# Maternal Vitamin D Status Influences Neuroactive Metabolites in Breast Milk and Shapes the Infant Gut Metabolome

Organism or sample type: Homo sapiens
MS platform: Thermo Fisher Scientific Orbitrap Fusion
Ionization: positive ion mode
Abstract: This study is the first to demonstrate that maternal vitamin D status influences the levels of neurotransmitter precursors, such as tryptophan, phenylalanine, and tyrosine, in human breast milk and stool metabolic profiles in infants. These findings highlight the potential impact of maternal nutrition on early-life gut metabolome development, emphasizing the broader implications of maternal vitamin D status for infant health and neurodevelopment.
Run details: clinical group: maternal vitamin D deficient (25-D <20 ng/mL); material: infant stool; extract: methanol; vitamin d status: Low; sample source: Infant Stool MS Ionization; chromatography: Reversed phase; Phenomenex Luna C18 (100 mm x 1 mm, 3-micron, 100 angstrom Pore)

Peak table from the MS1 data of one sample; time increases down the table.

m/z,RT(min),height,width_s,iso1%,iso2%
386.7135,9.34,1.1e5,11,39,-
531.2290,9.34,6.7e4,9,53,-
520.2607,9.34,4.2e4,11,24,-
481.2216,9.35,1.6e5,13,-,-
131.0815,9.35,6.8e4,156,-,-
264.1441,9.36,3.8e4,15,-,-
331.1976,9.37,2.8e4,11,-,-
482.2237,9.38,3.2e4,12,-,-
298.1284,9.39,4.3e4,13,-,-
244.1179,9.42,9.0e4,25,-,-
431.2101,9.42,3.5e4,9,-,-
343.0223,9.43,5.1e4,11,-,-
342.0144,9.43,4.6e4,11,-,-
302.2073,9.43,4.1e4,14,-,-
243.0975,9.44,1.8e5,10,-,-
187.1805,9.44,7.3e4,10,13,-
117.0546,9.44,3.9e4,11,-,-
399.1759,9.44,3.6e4,21,-,-
338.1601,9.44,3.2e4,9,-,-
485.1873,9.44,7.8e4,7,-,-
559.7394,9.44,7.0e4,10,56,-
441.1864,9.44,3.7e4,20,-,-
318.1659,9.45,3.3e4,12,-,-
470.7223,9.45,2.9e4,10,-,-
440.6980,9.46,6.9e4,10,43,-
371.3009,9.46,4.2e4,4,-,-
211.0713,9.46,3.2e4,10,-,-
313.4824,9.47,1.5e5,12,46,-
354.1772,9.47,4.3e4,12,34,-
140.0818,9.47,3.2e4,137,-,-
369.1588,9.47,3.1e4,9,38,-
247.1288,9.48,6.6e4,21,13,-
348.1765,9.49,3.9e4,12,-,-
360.2129,9.50,5.8e4,10,-,-
326.1822,9.53,1.3e5,8,15,-
217.1547,9.53,3.6e4,11,-,-
505.2070,9.53,3.6e4,10,-,-
279.1557,9.53,6.8e4,8,36,-
285.6477,9.53,4.1e4,10,27,-
371.3292,9.53,4.0e4,22,-,-
311.1237,9.55,4.0e4,11,-,-
371.3005,9.56,4.7e4,4,-,-
280.1634,9.57,4.7e4,10,27,-
145.0841,9.58,4.6e4,10,-,-
301.6735,9.58,3.8e4,13,-,-
543.9366,9.58,3.2e4,8,76,-
259.1764,9.58,3.0e4,9,-,-
326.2073,9.58,6.0e4,39,-,-
161.1073,9.59,6.0e4,10,-,-
288.1917,9.59,3.1e4,9,-,-
310.6787,9.60,4.9e4,12,-,-
332.2179,9.60,4.2e4,22,-,-
364.1538,9.60,2.8e4,10,-,-
391.1974,9.62,4.9e4,8,-,-
509.2447,9.63,9.5e4,10,22,-
391.7050,9.63,9.2e4,12,30,-
462.2442,9.64,1.1e5,11,25,-
327.6494,9.66,4.6e4,8,-,-
389.2029,9.66,3.5e4,13,-,-
517.2610,9.67,9.5e4,10,22,-
377.5036,9.67,3.6e4,8,52,-
375.1871,9.69,1.1e5,9,-,-
340.6358,9.69,8.5e4,8,32,-
346.1972,9.69,3.9e4,10,-,-
285.6841,9.72,6.9e4,9,25,-
290.1710,9.72,2.9e4,9,-,-
494.1975,9.73,1.8e5,10,21,-
231.1339,9.73,3.4e4,9,-,-
327.1662,9.73,8.3e4,12,-,-
371.3289,9.74,5.7e4,10,-,-
427.2184,9.74,4.3e4,9,25,-
287.0807,9.76,5.3e4,4,-,-
118.1227,9.76,4.9e4,5,-,-
201.9927,9.76,4.6e4,5,-,-
284.2067,9.76,4.3e4,4,-,-
125.9863,9.76,3.7e4,5,-,-
195.1128,9.78,7.4e4,9,-,-
204.0866,9.78,3.7e4,21,-,-
240.1287,9.81,5.2e4,9,23,-
231.1703,9.81,4.3e4,9,-,-
271.1288,9.81,3.3e4,10,-,-
361.1289,9.81,3.2e4,10,-,-
227.1390,9.81,2.8e4,9,-,-
371.3009,9.82,3.1e4,4,-,-
429.1864,9.83,2.8e4,10,-,-
425.7186,9.85,1.5e5,9,-,-
344.6924,9.85,3.1e4,29,-,-
385.2263,9.85,2.8e4,9,-,-
224.1116,9.86,6.1e4,9,27,-
426.2202,9.88,6.9e4,9,27,-
329.2002,9.88,2.7e4,9,33,-
286.1341,9.89,1.3e5,10,31,-
459.2557,9.90,5.4e4,8,20,-
241.6397,9.90,4.2e4,9,22,-
330.2023,9.90,4.1e4,10,-,-
213.1234,9.90,3.0e4,11,-,-
452.2234,9.91,7.2e4,8,19,-
240.1524,9.91,5.6e4,11,-,-
562.7020,9.91,4.5e4,10,50,-
371.3352,9.91,2.8e4,4,-,-
338.1709,9.91,2.7e4,11,-,-
327.6494,9.92,8.8e4,9,48,-
304.1502,9.92,5.1e4,9,-,-
393.2128,9.92,2.8e4,15,-,-
403.1955,9.92,2.8e4,11,45,-
209.0921,9.92,3.2e4,11,-,-
567.3128,9.93,5.1e4,12,28,-
239.0550,9.95,5.2e4,8,-,-
472.6707,9.95,3.2e4,11,51,-
126.1026,9.96,2.9e4,98,-,-
518.2450,9.97,4.3e4,10,24,-
158.0812,9.98,7.6e4,13,-,-
534.2763,9.98,5.9e4,9,27,-
371.3283,9.98,5.4e4,8,-,-
553.6970,9.98,3.5e4,12,52,-
253.1182,9.98,3.7e4,9,-,-
188.0376,9.98,3.7e4,10,-,-
351.0307,9.98,2.7e4,10,-,-
196.0829,9.99,9.4e4,7,9,-
496.2397,9.99,4.4e4,11,-,-
544.2970,9.99,3.4e4,9,36,-
342.1658,9.99,3.3e4,9,-,-
409.1812,10.01,7.2e4,15,-,-
429.2452,10.01,4.2e4,8,-,-
211.1077,10.01,1.5e5,7,-,-
212.0778,10.02,5.7e4,8,-,-
237.1233,10.03,1.2e5,8,16,9
450.2210,10.03,8.0e4,9,48,-
302.6039,10.04,5.9e4,8,-,-
202.1074,10.05,4.6e4,10,-,-
392.1704,10.05,7.5e4,9,48,-
469.2398,10.05,6.0e4,8,45,-
313.1627,10.05,4.2e4,9,-,-
334.1759,10.06,1.7e5,9,19,5
466.1604,10.06,8.5e4,8,18,14
457.2174,10.06,7.3e4,9,24,-
425.1945,10.07,8.7e4,9,-,-
431.1919,10.07,5.2e4,6,27,-
493.7366,10.07,5.1e4,9,50,-
205.0882,10.07,3.2e4,10,-,-
158.0355,10.07,2.7e4,7,-,-
371.3287,10.08,5.8e4,5,-,-
407.8594,10.08,3.1e4,9,60,-
195.1227,10.10,1.8e5,59,-,-
375.2120,10.10,5.8e4,11,-,-
330.1656,10.10,3.0e4,16,-,-
358.2151,10.10,2.7e4,9,-,-
257.1857,10.10,2.7e4,8,-,-
371.3278,10.11,6.4e4,11,-,-
170.0599,10.12,1.4e5,3,-,-
330.6512,10.12,4.8e4,9,30,-
334.6714,10.13,6.5e4,8,30,-
254.1497,10.13,5.1e4,8,-,-
130.0650,10.14,1.3e5,4,-,-
395.2282,10.14,6.7e4,11,17,-
115.0541,10.14,3.1e4,9,-,-
305.6448,10.14,2.8e4,9,-,-
391.7046,10.15,1.6e5,13,10,-
143.0728,10.15,6.8e4,9,13,-
448.1818,10.15,3.3e4,9,-,-
384.2363,10.15,2.8e4,18,-,-
575.4040,10.16,1.5e5,10,34,9
302.1707,10.16,7.6e4,8,26,-
189.0674,10.16,7.2e4,9,-,-
142.0650,10.16,5.7e4,7,-,-
155.6042,10.16,5.6e4,7,-,-
216.6060,10.16,3.5e4,9,-,-
449.2307,10.16,3.0e4,6,-,-
130.0650,10.17,1.5e5,3,11,-
203.0813,10.17,7.8e4,12,-,-
399.2119,10.17,4.8e4,9,-,-
157.0759,10.17,4.3e4,10,-,-
117.0572,10.17,3.9e4,9,-,-
181.0719,10.17,3.7e4,7,-,-
158.0600,10.17,2.9e4,10,-,-
407.1708,10.17,2.9e4,8,-,-
237.0867,10.18,1.0e5,11,13,-
240.1804,10.18,8.3e4,26,-,-
219.0762,10.18,5.3e4,9,-,-
316.2227,10.18,3.2e4,8,-,-
371.2965,10.18,3.0e4,5,-,-
160.0756,10.19,6.4e4,10,-,-
188.0661,10.20,1.3e5,3,-,-
204.0893,10.20,9.2e4,8,19,-
188.0615,10.20,6.2e4,2,-,-
220.0841,10.20,4.5e4,9,-,-
188.0795,10.20,3.4e4,4,-,-
358.1787,10.20,3.2e4,8,43,-
205.1076,10.20,2.9e4,8,-,-
188.0759,10.21,9.0e4,6,-,-
559.3075,10.21,4.9e4,9,29,-
188.0516,10.21,2.8e4,8,-,-
476.2343,10.21,4.9e4,22,-,-
188.0771,10.21,4.8e4,5,-,-
514.1780,10.23,4.4e4,18,-,-
316.1751,10.23,4.3e4,9,-,-
306.1557,10.23,3.2e4,8,-,-
326.6430,10.23,2.9e4,7,-,-
597.2866,10.26,7.0e4,9,-,-
332.1813,10.26,5.8e4,8,-,-
225.1233,10.30,3.8e4,8,-,-
346.1740,10.30,4.6e4,18,-,-
540.2544,10.31,3.8e4,11,37,-
389.2392,10.31,2.8e4,11,-,-
255.1339,10.32,7.4e4,9,17,-
374.2282,10.32,4.3e4,8,-,-
246.1699,10.33,1.4e5,9,15,-
152.0706,10.33,5.9e4,9,-,-
162.0550,10.33,5.1e4,8,-,-
208.0604,10.34,1.5e5,8,12,-
425.1948,10.34,1.3e5,9,21,5
409.1813,10.34,8.9e4,13,-,-
314.1766,10.34,5.5e4,8,35,-
242.1023,10.34,3.6e4,10,-,-
483.2078,10.34,3.4e4,9,-,-
206.0447,10.34,3.0e4,7,-,-
360.2128,10.35,7.2e4,8,15,-
245.1859,10.35,3.9e4,9,-,-
456.2448,10.35,2.8e4,9,-,-
415.1983,10.37,1.1e5,10,63,-
587.2597,10.38,1.5e5,12,55,-
298.0968,10.39,1.0e5,7,13,-
371.3285,10.39,6.4e4,15,-,-
478.2390,10.40,9.8e4,17,-,-
262.1185,10.40,8.2e4,8,18,-
280.1656,10.40,5.5e4,11,-,-
376.1711,10.41,5.1e4,11,-,-
427.2072,10.43,7.2e4,14,-,-
226.1550,10.43,4.6e4,11,-,-
328.6899,10.43,3.4e4,7,29,-
316.1655,10.43,3.3e4,12,-,-
316.2230,10.43,8.4e4,8,19,-
129.0546,10.45,9.4e4,85,-,-
341.6921,10.45,3.3e4,10,33,-
371.3295,10.46,5.6e4,7,-,-
281.1131,10.46,3.9e4,9,-,-
426.2344,10.46,3.2e4,8,-,-
286.1761,10.47,9.4e4,10,-,-
311.1804,10.47,4.3e4,15,-,-
254.1499,10.48,1.2e5,9,-,-
252.0727,10.48,3.3e4,8,-,-
218.1387,10.49,6.5e4,8,14,-
188.0739,10.49,3.9e4,7,-,-
368.1201,10.50,8.1e4,9,20,-
310.6787,10.50,1.4e5,17,-,-
359.0907,10.50,1.0e5,11,-,-
145.1335,10.51,1.0e5,7,8,-
293.1601,10.51,4.7e4,9,27,-
365.2109,10.51,3.7e4,8,30,-
201.1310,10.52,4.1e4,8,22,-
502.2866,10.52,3.2e4,10,28,-
344.1948,10.53,1.2e5,9,39,-
316.2117,10.53,3.9e4,9,-,-
483.2368,10.53,3.0e4,8,-,-
371.3290,10.54,5.8e4,10,-,-
316.1754,10.54,3.7e4,8,-,-
295.1651,10.54,2.7e4,7,-,-
352.1867,10.56,4.1e4,7,-,-
431.2133,10.58,8.1e4,12,-,-
216.0866,10.58,4.6e4,10,-,-
361.1428,10.59,2.7e4,8,-,-
368.2055,10.59,3.1e4,15,-,-
464.2023,10.59,2.9e4,8,-,-
195.1310,10.60,3.3e4,8,30,-
250.6576,10.62,6.7e4,12,-,-
569.2909,10.63,4.5e4,10,27,-
246.1699,10.64,1.6e5,8,14,-
406.2083,10.64,5.6e4,11,-,-
407.2188,10.65,6.3e4,6,-,-
337.1393,10.65,3.3e4,9,-,-
427.2114,10.65,4.9e4,7,52,-
275.1237,10.66,1.8e5,9,14,-
142.0862,10.66,3.4e4,13,-,-
409.7238,10.67,8.3e4,38,-,-
134.0448,10.67,5.7e4,9,-,-
415.2181,10.67,5.0e4,11,-,-
340.1964,10.67,3.2e4,13,-,-
328.2230,10.67,3.0e4,15,-,-
218.1023,10.68,8.7e4,9,13,-
407.2629,10.68,4.6e4,9,-,-
405.2232,10.68,3.0e4,7,-,-
407.2210,10.69,1.3e5,6,11,-
332.2179,10.69,4.9e4,15,-,-
216.1468,10.69,4.7e4,8,34,-
202.1388,10.70,7.0e4,8,28,-
345.2132,10.70,5.5e4,17,20,-
490.2753,10.70,4.6e4,21,27,-
330.6894,10.71,1.9e5,30,36,-
339.6947,10.71,7.8e4,11,-,-
291.1518,10.71,3.9e4,9,29,-
101.8103,10.71,3.9e4,10,-,-
381.2132,10.72,9.0e4,16,37,-
101.8091,10.72,6.3e4,9,-,-
564.2634,10.72,4.3e4,13,-,-
323.1964,10.72,4.0e4,9,-,-
371.2176,10.73,1.7e5,9,18,-
225.1234,10.73,9.6e4,8,-,-
603.3491,10.73,6.3e4,18,-,-
474.1727,10.73,6.1e4,8,18,-
302.2073,10.73,5.4e4,12,-,-
380.1450,10.73,4.1e4,8,-,-
114.9715,10.73,3.2e4,262,-,-
410.2255,10.74,3.1e4,37,39,-
318.2022,10.74,2.8e4,18,-,-
548.2919,10.76,7.0e4,9,24,-
357.2133,10.76,3.7e4,17,27,-
266.1750,10.76,3.7e4,7,-,-
245.1495,10.77,9.6e4,8,13,-
512.3073,10.77,5.2e4,8,-,-
295.1651,10.77,4.6e4,8,21,-
516.2658,10.77,3.9e4,9,-,-
564.7649,10.77,2.7e4,11,41,-
288.1917,10.78,1.4e5,9,16,-
609.2788,10.78,4.4e4,12,-,-
238.1073,10.79,2.8e4,9,-,-
289.2121,10.80,4.4e4,8,-,-
314.1842,10.80,2.9e4,9,43,-
261.1308,10.81,4.9e4,11,-,-
371.3289,10.81,5.6e4,31,-,-
273.1445,10.81,4.1e4,7,-,-
526.2555,10.81,3.4e4,13,71,-
621.2965,10.82,1.1e5,12,33,-
181.0720,10.82,9.7e4,7,-,-
256.1755,10.82,4.0e4,11,-,-
352.7025,10.82,4.0e4,14,37,-
564.2867,10.83,9.0e4,9,25,-
360.2129,10.83,4.8e4,15,-,-
351.1551,10.83,3.9e4,8,21,-
464.2210,10.83,3.5e4,10,-,-
523.2505,10.83,3.4e4,9,-,-
541.2610,10.84,3.0e4,10,29,-
543.2767,10.85,4.4e4,12,42,-
352.1867,10.85,2.9e4,10,-,-
379.1359,10.87,7.0e4,7,20,-
417.2340,10.87,5.3e4,11,24,-
517.2611,10.87,4.3e4,9,22,-
327.0455,10.87,3.9e4,7,-,-
413.1487,10.88,2.8e4,9,-,-
226.1272,10.89,3.1e4,9,29,-
480.2183,10.90,1.1e5,9,21,-
360.1766,10.90,3.1e4,8,-,-
344.1815,10.92,8.3e4,14,-,-
581.7896,10.92,4.4e4,15,57,-
454.7445,10.92,4.0e4,9,-,-
345.2383,10.93,6.6e4,12,19,-
357.1769,10.93,3.5e4,8,-,-
476.1870,10.93,4.9e4,9,24,-
531.2661,10.93,4.4e4,15,59,-
315.1186,10.93,4.0e4,10,-,-
516.2294,10.94,2.8e4,11,-,-
627.2844,10.95,3.4e4,13,53,-
544.2971,10.96,5.2e4,10,-,-
201.1961,10.96,4.2e4,8,-,-
431.2133,10.98,1.1e5,14,16,-
303.1703,10.98,4.7e4,10,-,-
345.7003,10.98,3.9e4,9,37,-
197.1285,10.98,2.9e4,8,-,-
498.2467,10.99,1.3e5,15,11,-
328.2230,10.99,4.0e4,10,-,-
524.2008,11.00,4.0e4,16,-,-
245.1859,11.00,3.3e4,8,-,-
362.1558,11.00,2.9e4,18,-,-
524.7038,11.01,5.0e4,16,29,-
350.1391,11.01,2.8e4,14,-,-
371.1924,11.03,4.4e4,19,-,-
330.1910,11.03,2.8e4,9,-,-
290.1135,11.04,2.9e4,7,-,-
607.3540,11.05,8.1e4,8,31,-
332.2179,11.05,5.4e4,8,16,-
209.1383,11.05,2.9e4,12,-,-
264.1423,11.07,7.1e4,44,-,-
281.9821,11.07,3.6e4,8,-,-
278.0110,11.07,3.3e4,8,-,-
503.7586,11.07,3.3e4,13,-,-
349.1909,11.08,3.0e4,9,54,-
387.2237,11.08,3.6e4,11,20,-
371.3293,11.10,5.2e4,11,-,-
361.2333,11.11,5.0e4,10,19,-
368.7032,11.13,3.6e4,9,40,-
609.3232,11.13,3.1e4,9,33,-
502.7555,11.14,1.7e5,16,53,-
204.1142,11.14,7.1e4,8,19,-
355.7135,11.14,4.9e4,8,37,-
286.2012,11.14,3.9e4,8,-,-
202.0169,11.14,2.8e4,8,-,-
371.3008,11.14,2.7e4,8,-,-
335.0907,11.16,1.5e5,9,16,-
392.7211,11.16,1.0e5,10,59,-
299.0808,11.16,7.8e4,7,-,-
314.0982,11.16,3.5e4,8,-,-
195.6009,11.16,3.0e4,9,-,-
439.2296,11.16,1.6e5,8,22,64
163.0424,11.16,6.9e4,7,-,-
258.1574,11.17,2.7e4,11,-,-
645.3442,11.19,2.8e4,8,-,-
330.2386,11.20,5.7e4,15,18,-
221.1447,11.20,4.9e4,9,-,-
472.2034,11.20,2.9e4,9,-,-
455.1921,11.21,5.2e4,8,24,-
340.1754,11.22,8.6e4,10,18,-
